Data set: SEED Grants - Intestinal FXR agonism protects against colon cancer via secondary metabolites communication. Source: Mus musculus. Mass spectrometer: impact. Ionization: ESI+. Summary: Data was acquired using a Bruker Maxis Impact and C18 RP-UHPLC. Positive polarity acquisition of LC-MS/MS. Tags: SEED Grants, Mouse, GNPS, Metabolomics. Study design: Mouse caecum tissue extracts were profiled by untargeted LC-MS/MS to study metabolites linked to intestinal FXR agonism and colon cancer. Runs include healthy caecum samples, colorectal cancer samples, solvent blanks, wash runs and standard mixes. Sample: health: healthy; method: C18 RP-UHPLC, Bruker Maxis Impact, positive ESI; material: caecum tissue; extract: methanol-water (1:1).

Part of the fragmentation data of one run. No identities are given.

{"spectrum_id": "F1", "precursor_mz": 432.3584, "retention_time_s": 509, "ions": [[109.1018,4],[122.0737,3],[123.0802,2],[150.0678,17],[151.0748,100],[152.0793,15],[163.0794,2],[175.0748,4],[176.0824,5],[177.0916,12],[179.1793,2],[189.0898,3],[191.1063,17],[192.1076,3],[205.1187,3],[231.1397,2],[288.1979,2],[414.3506,61],[415.3520,26],[416.3108,2],[416.3507,5]]}

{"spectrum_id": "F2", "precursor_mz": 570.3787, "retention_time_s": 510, "ions": [[121.0994,4],[129.0909,4],[135.0789,4],[147.0760,5],[148.1151,4],[159.0871,6],[196.1133,5],[197.1173,58],[203.0191,4],[211.1347,100],[212.1351,12],[215.8955,4],[227.0184,4],[239.0084,4],[253.0141,5],[262.9182,5],[277.1481,5],[283.0951,4],[297.1176,4],[326.2617,4],[376.2395,4],[391.3602,4],[406.3226,4],[481.8268,4],[490.6659,4],[539.4320,4],[568.3553,4],[570.3743,38]]}

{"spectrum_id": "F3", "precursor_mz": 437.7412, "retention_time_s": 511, "ions": [[207.1011,3],[210.1265,8],[211.1339,100],[212.1363,17],[234.0939,4],[235.0974,53],[236.1004,10],[237.1111,3],[345.1690,3],[380.1484,2]]}

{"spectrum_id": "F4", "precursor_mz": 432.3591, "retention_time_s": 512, "ions": [[105.0696,4],[123.0824,4],[125.0567,4],[133.1072,7],[138.0650,4],[149.0977,6],[150.0674,14],[151.0763,100],[152.0812,15],[163.0697,4],[164.0805,6],[173.0970,4],[173.9705,4],[176.0795,4],[182.9816,4],[189.0949,6],[191.1068,28],[192.1088,13],[195.0669,4],[202.0979,4],[203.1127,5],[205.1220,7],[227.1830,4],[257.1600,4],[286.9958,4],[390.8930,5],[414.3525,54],[415.3549,15]]}

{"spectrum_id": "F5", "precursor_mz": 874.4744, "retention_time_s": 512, "ions": [[210.1276,11],[211.1337,100],[212.1372,15]]}

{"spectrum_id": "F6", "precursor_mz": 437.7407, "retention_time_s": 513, "ions": [[207.1041,4],[210.1273,9],[211.1335,100],[212.1373,13],[234.0915,7],[235.0971,54],[236.1002,9],[237.1089,4],[380.1546,3]]}

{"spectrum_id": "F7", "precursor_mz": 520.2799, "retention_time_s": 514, "ions": [[210.1288,11],[211.1343,100],[212.1363,20],[213.1397,3]]}

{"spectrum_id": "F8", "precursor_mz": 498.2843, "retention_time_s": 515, "ions": [[192.0986,11],[193.1091,2],[197.1160,4],[210.1292,14],[211.1338,100],[212.1388,7],[251.1220,2],[273.1711,2],[328.1931,4],[329.2002,2],[335.2112,22],[336.2163,5],[438.2624,11],[439.2693,4]]}

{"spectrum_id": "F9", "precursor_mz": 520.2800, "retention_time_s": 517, "ions": [[210.1297,11],[211.1334,100],[212.1369,18]]}

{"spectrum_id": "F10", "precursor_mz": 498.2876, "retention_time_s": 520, "ions": [[98.9847,6],[101.0612,7],[119.9949,7],[133.9712,11],[140.0675,7],[149.1294,6],[166.0853,9],[189.1149,7],[209.8746,7],[210.1246,17],[211.1336,100],[212.1357,11],[213.0184,6],[216.8913,8],[233.1571,7],[258.8522,6],[283.1616,7],[286.9963,6],[313.7303,6],[336.2135,8],[365.2256,8],[379.1284,7],[381.3330,9],[404.7418,7],[415.2481,7],[434.7539,7],[441.7927,6],[473.7694,6]]}

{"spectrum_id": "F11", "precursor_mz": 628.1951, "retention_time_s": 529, "ions": [[167.0592,12],[223.0637,49],[225.0433,38],[226.0464,9],[227.0374,4],[239.0934,4],[267.0015,8],[268.9788,5],[281.0501,16],[285.0092,34],[286.0094,9],[297.0828,12],[299.0610,51],[300.0653,9],[303.0245,12],[341.0166,5],[355.0709,100],[356.0702,32],[357.0693,15],[359.0275,24],[360.0279,5],[361.0216,4],[371.1001,15],[372.0949,5],[373.0823,14],[429.0843,10],[430.0964,4],[431.0851,4]]}

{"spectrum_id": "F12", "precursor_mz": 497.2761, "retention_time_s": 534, "ions": [[95.0887,7],[115.9658,9],[145.0996,5],[163.0993,5],[187.0097,5],[196.1116,7],[207.1046,5],[210.1234,15],[211.1349,100],[212.1390,7],[257.0357,6],[293.9541,6],[321.9650,6],[325.0612,6],[354.2102,6],[354.9950,5],[357.7130,5],[371.6921,6],[384.6967,7],[393.7372,6],[435.2487,7],[436.2578,8],[437.1914,5],[444.3847,5],[459.8112,6],[494.5584,5],[495.2601,11],[497.2731,19]]}

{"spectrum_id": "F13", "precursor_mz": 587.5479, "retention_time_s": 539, "ions": [[121.1012,3],[128.0220,3],[137.0972,3],[148.1251,2],[156.9936,2],[177.1257,3],[190.9018,2],[192.1495,2],[201.0245,3],[205.1589,2],[211.1354,4],[245.8379,2],[267.8253,2],[286.2278,2],[295.1300,2],[299.1479,2],[335.2479,2],[376.7071,2],[395.3647,3],[427.2424,3],[485.3596,2],[509.4276,3],[528.0501,4],[546.3602,3],[552.8629,3],[558.0074,3],[585.4048,3],[587.5444,100]]}

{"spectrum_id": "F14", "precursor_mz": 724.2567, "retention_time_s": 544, "ions": [[101.0713,7],[629.1616,2],[667.2021,8],[669.1961,3],[683.2313,100],[684.2383,39],[685.2303,41],[686.2316,13]]}

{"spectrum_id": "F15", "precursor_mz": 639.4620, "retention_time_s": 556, "ions": [[95.0843,6],[115.0880,8],[161.1321,6],[163.1431,7],[184.8858,13],[189.0874,22],[191.1042,9],[203.1047,10],[209.1146,19],[218.1265,7],[221.1123,8],[245.1539,14],[277.1443,7],[277.2103,9],[279.2374,7],[284.8156,7],[293.2462,9],[303.1915,6],[314.2248,6],[317.1691,32],[320.7700,6],[329.2109,17],[346.2087,86],[347.2158,18],[369.3075,7],[527.8001,7],[637.4447,22],[639.4562,100]]}

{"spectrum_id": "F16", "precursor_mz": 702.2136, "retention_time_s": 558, "ions": [[149.0447,6],[167.0547,16],[223.0625,49],[224.0654,11],[225.0431,29],[226.0447,8],[266.9972,9],[281.0497,14],[285.0104,37],[286.0119,10],[297.0847,6],[299.0623,69],[300.0636,16],[301.0647,9],[303.0210,16],[341.0178,17],[343.0079,6],[355.0689,100],[356.0736,36],[357.0694,19],[359.0285,56],[360.0296,24],[361.0259,15],[371.1022,22],[373.0799,20],[374.0847,6],[429.0854,19],[430.0887,9]]}

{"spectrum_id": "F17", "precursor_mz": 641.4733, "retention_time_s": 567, "ions": [[81.0677,5],[97.0659,6],[109.1037,6],[157.1037,7],[174.0539,7],[175.1455,6],[177.1699,5],[179.0715,7],[180.0734,7],[189.0878,5],[207.1331,8],[209.1144,20],[217.1591,6],[220.1481,10],[225.1182,5],[240.1873,6],[249.1478,6],[277.1448,15],[315.1501,6],[316.1577,11],[331.2274,5],[333.2410,9],[347.2182,6],[348.2298,5],[455.3463,6],[543.4346,5],[639.4539,32],[641.4777,100]]}

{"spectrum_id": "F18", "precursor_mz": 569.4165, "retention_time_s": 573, "ions": [[107.0854,9],[145.1035,7],[155.0188,9],[164.9169,8],[177.0913,14],[181.0826,8],[190.1265,8],[207.1726,7],[207.2165,7],[219.0933,12],[219.1360,12],[231.0975,9],[252.2692,7],[261.1514,11],[276.1698,37],[277.1382,13],[277.1692,8],[282.2766,30],[283.2587,8],[283.2827,28],[284.2906,16],[300.2930,14],[301.2917,14],[311.3111,40],[548.5354,8],[567.4008,10],[567.5487,11],[569.4158,100]]}

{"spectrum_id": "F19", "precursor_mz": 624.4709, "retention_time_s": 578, "ions": [[393.9717,3],[455.9886,3],[475.9929,3],[477.9915,5],[540.0051,12],[558.0151,5],[622.0287,100]]}

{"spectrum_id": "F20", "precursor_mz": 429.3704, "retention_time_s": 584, "ions": [[109.0991,6],[117.0646,6],[121.0683,6],[125.0598,6],[135.0813,6],[149.0937,16],[163.1105,10],[165.0890,100],[166.0966,9],[173.1301,7],[175.1133,18],[177.0902,29],[177.1252,10],[179.1071,7],[189.1288,9],[191.1049,18],[191.1431,8],[205.1253,19],[206.1306,8],[219.1396,9],[233.1532,11],[247.1699,8],[261.1849,9],[324.3192,9],[369.3523,7],[373.3061,6],[401.3300,6],[429.3699,22]]}

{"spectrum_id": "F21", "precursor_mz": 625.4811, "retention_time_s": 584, "ions": [[329.2028,3],[393.9682,3],[413.9742,3],[415.9740,3],[455.9885,4],[475.9927,4],[477.9880,5],[540.0073,13],[541.0113,4],[558.0150,7],[622.0292,100],[623.0325,45],[623.4623,4],[625.4810,10]]}

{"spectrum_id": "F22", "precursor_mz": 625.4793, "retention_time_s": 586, "ions": [[332.2322,3],[393.9689,5],[415.9689,3],[455.9848,2],[475.9938,3],[477.9913,7],[540.0055,14],[541.0074,5],[558.0151,6],[559.0229,2],[622.0284,100],[622.4445,2],[623.0315,50],[623.4599,3],[625.4800,17]]}

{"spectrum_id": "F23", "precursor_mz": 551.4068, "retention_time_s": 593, "ions": [[96.0658,6],[135.0809,5],[142.9389,6],[151.0850,6],[159.1113,5],[166.0918,4],[173.0925,66],[175.1501,5],[191.1033,29],[192.1317,6],[218.2121,4],[219.2120,5],[220.1396,5],[225.1510,5],[243.1337,10],[258.1587,100],[259.1595,6],[263.2366,5],[264.2623,7],[277.0544,6],[282.2851,5],[300.2822,5],[316.2389,52],[348.2275,10],[349.2302,10],[471.3990,6],[549.3610,5],[551.4114,35]]}

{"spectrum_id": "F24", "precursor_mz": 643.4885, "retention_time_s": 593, "ions": [[109.0993,3],[145.0593,6],[150.0635,3],[158.9648,3],[163.1527,3],[166.1751,4],[173.0746,5],[175.1306,3],[189.1692,4],[231.1736,3],[261.1510,5],[293.2325,3],[294.2603,3],[296.2329,4],[307.0887,3],[315.2317,3],[321.2428,3],[329.2055,3],[347.8485,3],[348.2309,7],[349.2324,6],[349.2578,5],[357.0670,3],[451.3431,4],[459.3469,3],[640.4681,5],[641.4737,23],[643.4915,100]]}

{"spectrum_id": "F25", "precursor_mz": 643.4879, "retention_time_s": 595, "ions": [[125.1313,3],[147.0836,3],[175.0273,3],[175.1498,3],[177.1277,3],[238.1525,3],[249.2216,3],[255.2074,3],[276.1247,3],[289.2595,3],[303.0638,4],[304.2772,3],[309.2781,3],[317.2072,3],[329.2003,3],[333.2593,4],[347.2256,4],[358.2472,4],[372.2992,3],[381.2723,3],[447.7006,3],[623.4559,4],[625.4952,6],[639.4072,3],[640.4477,3],[640.5143,4],[641.4788,28],[643.4877,100]]}

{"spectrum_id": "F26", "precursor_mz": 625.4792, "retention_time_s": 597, "ions": [[261.1466,3],[273.1454,2],[330.2160,7],[331.2219,4],[331.9574,3],[332.2345,5],[351.9616,2],[393.9702,3],[413.9811,3],[415.9716,2],[455.9886,3],[475.9924,4],[477.9880,7],[540.0060,19],[541.0073,7],[558.0146,6],[622.0296,100],[623.0306,50],[623.4677,11],[625.4800,31]]}

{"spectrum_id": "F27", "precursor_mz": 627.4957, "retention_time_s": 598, "ions": [[175.1149,2],[179.0626,2],[205.1206,2],[205.1533,3],[215.1821,2],[217.1916,2],[219.1445,3],[220.1442,3],[233.1502,4],[235.1356,2],[247.9308,2],[249.1425,5],[259.2035,3],[261.2157,6],[263.1710,3],[275.1647,2],[316.2415,2],[332.2350,11],[333.2408,3],[349.2345,6],[364.2184,2],[366.2426,2],[624.0404,8],[624.4700,6],[625.0524,2],[625.4091,2],[625.4808,58],[627.4948,100]]}

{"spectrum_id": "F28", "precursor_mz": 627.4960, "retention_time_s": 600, "ions": [[140.0661,2],[189.1260,6],[191.1458,2],[192.1113,2],[209.1126,2],[219.1395,5],[233.1508,12],[234.1513,2],[259.2014,2],[260.2039,2],[262.1573,3],[263.1653,2],[275.1608,4],[285.0085,2],[290.1899,2],[316.2327,3],[317.2422,2],[332.2302,16],[333.2416,5],[334.2458,3],[335.2456,3],[364.2219,2],[366.2404,6],[480.0085,2],[624.0330,9],[624.4633,4],[625.4797,68],[627.4950,100]]}

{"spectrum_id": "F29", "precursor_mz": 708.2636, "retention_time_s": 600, "ions": [[317.0428,3],[334.0726,2],[383.0851,4],[433.1266,3],[477.1593,2],[611.1739,2],[651.2068,11],[653.2020,5],[667.2363,100],[667.7316,2],[668.2381,36],[668.7398,4],[669.2375,48],[670.2435,13],[671.2152,6],[685.2525,9],[686.2417,2],[687.2490,4],[708.2731,5]]}

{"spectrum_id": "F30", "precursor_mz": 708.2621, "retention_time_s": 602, "ions": [[279.1138,2],[317.0365,4],[333.0695,3],[433.1134,4],[595.1391,2],[651.2054,10],[652.2242,3],[653.1960,3],[654.1960,2],[667.2376,100],[667.7437,5],[668.2398,40],[668.7346,5],[669.2307,40],[669.7306,2],[670.2386,11],[671.2128,4],[685.2520,9],[687.2381,3],[708.2670,6]]}

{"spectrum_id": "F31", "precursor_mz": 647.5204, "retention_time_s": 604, "ions": [[95.0958,6],[151.1456,6],[161.0965,6],[174.0156,7],[176.1553,7],[179.1094,6],[189.1271,7],[189.1729,7],[191.1382,11],[249.2638,6],[263.2516,7],[275.1551,7],[284.8147,10],[285.1413,7],[291.2220,7],[299.1604,6],[317.2040,7],[319.8719,7],[356.2301,21],[371.3902,6],[375.3102,6],[512.3163,6],[579.5221,8],[586.5104,7],[641.4235,7],[644.4950,11],[645.5016,67],[647.5217,100]]}

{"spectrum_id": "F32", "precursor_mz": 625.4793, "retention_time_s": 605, "ions": [[165.0894,2],[189.1238,4],[219.1359,7],[220.1387,2],[233.1508,11],[259.2053,3],[261.1469,2],[289.9437,3],[328.2010,4],[332.2328,11],[333.2355,5],[334.2430,2],[351.9574,3],[364.2200,3],[393.9723,7],[455.9875,3],[475.9888,4],[477.9912,6],[478.9901,2],[540.0048,14],[541.0125,5],[558.0140,6],[559.0278,3],[622.0294,100],[623.0322,42],[623.4626,14],[625.4813,92]]}

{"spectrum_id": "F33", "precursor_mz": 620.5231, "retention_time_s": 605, "ions": [[109.1026,6],[125.9935,7],[248.9804,5],[268.9822,6],[287.9486,8],[291.9354,6],[293.2484,6],[328.1972,7],[331.9578,11],[351.9650,9],[353.9562,9],[393.9741,22],[395.9627,9],[403.3553,11],[411.9792,8],[413.9714,10],[415.9757,15],[455.9868,23],[456.9951,5],[457.9868,7],[475.9949,25],[477.9888,33],[489.3996,7],[540.0070,100],[541.0085,19],[558.0179,41],[559.0181,7],[587.5104,6]]}

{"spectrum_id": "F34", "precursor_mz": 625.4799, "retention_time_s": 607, "ions": [[189.1239,2],[222.1254,2],[233.1520,5],[234.1539,3],[261.1483,3],[275.1625,2],[289.9485,3],[328.2010,3],[331.9555,4],[332.2340,7],[333.2369,4],[333.9503,2],[351.9603,3],[364.2225,2],[393.9759,4],[415.9753,2],[475.9914,5],[477.9864,5],[540.0062,13],[541.0038,5],[558.0156,5],[622.0302,100],[623.0330,52],[623.4634,7],[625.4788,63]]}

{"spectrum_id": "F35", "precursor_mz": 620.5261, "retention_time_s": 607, "ions": [[245.9372,5],[287.9467,4],[289.9420,5],[292.9236,4],[292.9543,5],[293.2504,7],[309.9485,5],[328.1964,4],[331.9548,6],[353.9524,7],[373.9729,4],[393.9698,21],[394.9770,4],[403.3564,7],[413.9751,12],[415.9750,7],[455.9873,12],[457.9833,6],[475.9926,15],[477.9886,36],[478.9794,5],[490.4014,4],[540.0054,100],[541.0091,15],[558.0154,30],[559.0344,5],[587.4951,4],[602.0207,5]]}

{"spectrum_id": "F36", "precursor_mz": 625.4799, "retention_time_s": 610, "ions": [[151.0764,2],[261.1452,7],[332.2329,4],[393.9717,4],[413.9738,5],[415.9708,2],[455.9918,3],[456.9939,2],[475.9910,3],[477.9908,8],[540.0076,17],[541.0110,8],[558.0149,5],[559.0247,3],[622.0294,100],[623.0328,54],[623.4645,4],[625.4811,53]]}

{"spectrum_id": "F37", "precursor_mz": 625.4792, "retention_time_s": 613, "ions": [[261.1481,7],[263.1591,2],[352.9467,3],[393.9699,3],[394.9722,2],[413.9778,4],[414.9841,2],[415.9695,4],[475.9868,4],[477.9849,6],[540.0059,11],[541.0107,3],[558.0198,3],[559.0276,3],[622.0289,100],[623.0316,40],[623.4754,3],[625.4805,51]]}

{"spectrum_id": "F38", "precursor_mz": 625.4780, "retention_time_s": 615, "ions": [[261.1456,6],[262.1450,2],[290.9258,2],[330.2163,4],[331.2187,4],[331.9530,3],[333.2375,3],[393.9707,4],[413.9803,4],[415.9702,5],[455.9802,3],[475.9925,6],[477.9844,7],[478.9896,3],[540.0087,14],[541.0076,3],[542.0139,3],[558.0168,5],[559.0143,3],[622.0304,100],[623.0329,51],[623.4623,5],[625.4791,71]]}

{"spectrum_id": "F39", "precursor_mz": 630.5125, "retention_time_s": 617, "ions": [[132.9862,5],[163.1545,6],[172.0400,4],[223.0608,6],[224.1691,4],[261.1501,5],[262.1440,5],[273.1487,4],[325.1681,5],[331.2231,9],[355.0703,7],[361.0206,6],[470.3629,6],[474.3146,5],[586.4484,5],[586.5270,5],[610.4929,6],[627.4921,100],[628.4978,91],[628.6138,5],[630.5187,65]]}

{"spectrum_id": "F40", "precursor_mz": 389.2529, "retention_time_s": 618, "ions": [[95.0872,6],[133.9741,8],[145.1687,6],[160.0313,5],[163.0591,5],[176.0633,6],[180.0657,5],[184.8895,7],[190.9036,6],[192.0865,7],[196.1023,8],[212.1943,5],[257.0767,6],[387.1708,5],[387.2346,44],[389.2486,100]]}

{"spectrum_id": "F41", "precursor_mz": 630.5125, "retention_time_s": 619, "ions": [[81.0718,12],[96.9232,8],[107.0585,10],[149.0433,10],[157.0165,8],[161.0672,9],[173.0832,11],[173.1204,8],[175.1399,9],[206.8792,8],[223.0713,13],[225.0455,8],[233.0639,8],[242.9040,9],[284.8175,12],[286.8087,9],[303.0204,12],[325.2494,8],[355.0765,18],[470.3823,9],[585.5280,7],[627.4940,100],[628.4978,91]]}

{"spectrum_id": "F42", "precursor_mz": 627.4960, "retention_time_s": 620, "ions": [[101.0746,4],[147.0191,3],[175.1080,5],[181.1248,3],[216.9507,3],[222.1165,3],[224.0692,3],[226.0529,3],[251.0562,4],[251.2734,3],[261.1453,8],[271.1107,3],[300.0560,3],[303.0122,3],[312.2954,3],[331.2216,7],[332.2349,7],[333.2987,3],[341.9022,4],[344.9905,3],[498.2663,3],[557.5050,3],[560.5051,3],[568.4360,3],[589.5278,6],[624.0325,8],[625.4791,76],[627.4967,100]]}

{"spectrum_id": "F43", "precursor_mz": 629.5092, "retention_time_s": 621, "ions": [[93.0698,3],[95.0858,4],[132.0965,3],[134.0202,3],[136.0893,3],[175.1111,3],[189.1249,3],[195.1033,3],[198.8540,3],[223.0671,3],[267.0046,3],[273.1457,3],[286.9019,3],[287.1501,3],[297.0921,3],[319.2464,4],[320.2941,3],[332.2260,5],[333.2383,4],[358.0618,3],[373.0945,3],[400.9610,3],[417.2943,3],[459.0523,3],[611.4888,4],[626.4806,11],[627.4966,94],[629.5102,100]]}

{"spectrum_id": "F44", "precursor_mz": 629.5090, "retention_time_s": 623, "ions": [[101.0749,4],[111.0098,4],[135.0023,3],[135.1224,3],[179.1073,3],[181.0814,4],[202.0124,3],[228.0312,3],[233.1618,3],[258.9317,4],[266.0279,4],[284.8299,4],[330.2106,6],[331.2249,5],[342.8691,3],[343.2188,3],[355.0213,3],[355.0670,7],[357.0756,3],[371.1034,3],[585.5364,4],[586.4180,3],[612.4877,3],[626.4853,8],[627.4124,3],[627.4926,87],[629.5109,100]]}

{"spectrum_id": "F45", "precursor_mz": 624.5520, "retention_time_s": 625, "ions": [[393.9707,3],[413.9761,2],[415.9738,2],[455.9879,2],[475.9904,2],[477.9883,5],[540.0067,12],[558.0132,5],[622.0286,100],[623.0336,17]]}

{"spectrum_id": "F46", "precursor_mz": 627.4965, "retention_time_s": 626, "ions": [[111.1165,3],[123.1200,3],[133.0986,3],[134.0202,3],[158.9673,3],[166.0611,3],[173.0238,2],[176.0660,2],[185.1336,2],[199.9957,3],[233.1523,4],[237.0945,3],[247.2061,3],[257.0432,2],[263.2336,3],[266.9974,3],[273.2194,3],[275.2393,3],[332.2316,5],[336.3002,2],[359.0359,3],[479.0082,3],[542.0124,5],[590.5149,6],[624.0419,10],[625.3950,3],[625.4857,13],[627.4968,100]]}

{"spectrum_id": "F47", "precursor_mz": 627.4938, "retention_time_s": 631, "ions": [[95.0862,5],[137.1315,3],[147.1227,2],[158.9645,3],[163.1495,3],[164.1245,3],[177.1593,3],[205.1969,3],[216.9191,3],[228.1935,2],[242.1000,3],[243.9508,3],[277.2105,2],[289.1880,3],[289.2864,3],[291.2411,2],[311.2898,5],[340.3617,4],[363.3165,2],[469.0018,2],[507.0852,3],[557.4959,4],[560.4944,3],[624.0091,4],[625.4110,4],[625.4808,14],[625.6519,2],[627.4968,100]]}

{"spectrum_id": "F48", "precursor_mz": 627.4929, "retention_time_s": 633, "ions": [[123.1166,6],[130.9201,4],[147.1154,4],[153.1648,4],[158.0155,4],[174.1491,6],[184.8880,4],[208.9944,5],[225.0490,4],[233.1903,5],[234.1178,5],[234.2328,4],[234.9814,4],[254.8175,6],[258.0980,4],[275.1649,5],[320.2177,5],[332.2724,5],[339.3159,6],[342.7683,5],[365.1896,4],[527.4728,4],[590.5023,4],[624.0377,5],[625.3256,4],[625.3793,7],[625.4865,14],[627.4972,100]]}

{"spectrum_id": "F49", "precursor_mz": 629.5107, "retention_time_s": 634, "ions": [[133.0939,5],[167.0606,4],[175.0154,4],[176.0659,7],[178.9973,5],[205.1201,5],[226.9523,5],[247.2030,5],[261.1502,5],[280.2047,8],[286.7687,4],[293.2427,6],[297.0183,4],[303.1432,4],[314.2096,4],[338.9900,6],[346.2689,4],[355.0623,6],[371.2437,4],[373.0755,4],[401.1670,5],[405.0086,5],[407.2339,4],[437.0844,5],[613.0061,4],[627.3786,5],[627.4996,57],[629.5120,100]]}

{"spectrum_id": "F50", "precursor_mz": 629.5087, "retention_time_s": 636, "ions": [[80.9436,3],[123.0563,3],[134.0244,3],[138.9086,3],[150.9358,3],[176.0651,3],[184.8959,3],[188.0312,6],[225.0344,3],[228.0893,3],[235.1659,4],[273.1433,3],[296.1520,3],[340.1660,3],[374.0770,4],[433.4323,4],[485.1448,4],[527.4316,3],[593.4559,5],[613.5192,4],[627.4982,27],[629.5114,100]]}

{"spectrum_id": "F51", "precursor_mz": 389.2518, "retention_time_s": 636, "ions": [[161.0444,6],[184.8935,12],[193.0715,5],[221.0269,4],[229.0833,6],[304.9776,5],[342.2021,5],[387.2311,18],[387.2695,9],[389.2513,100]]}
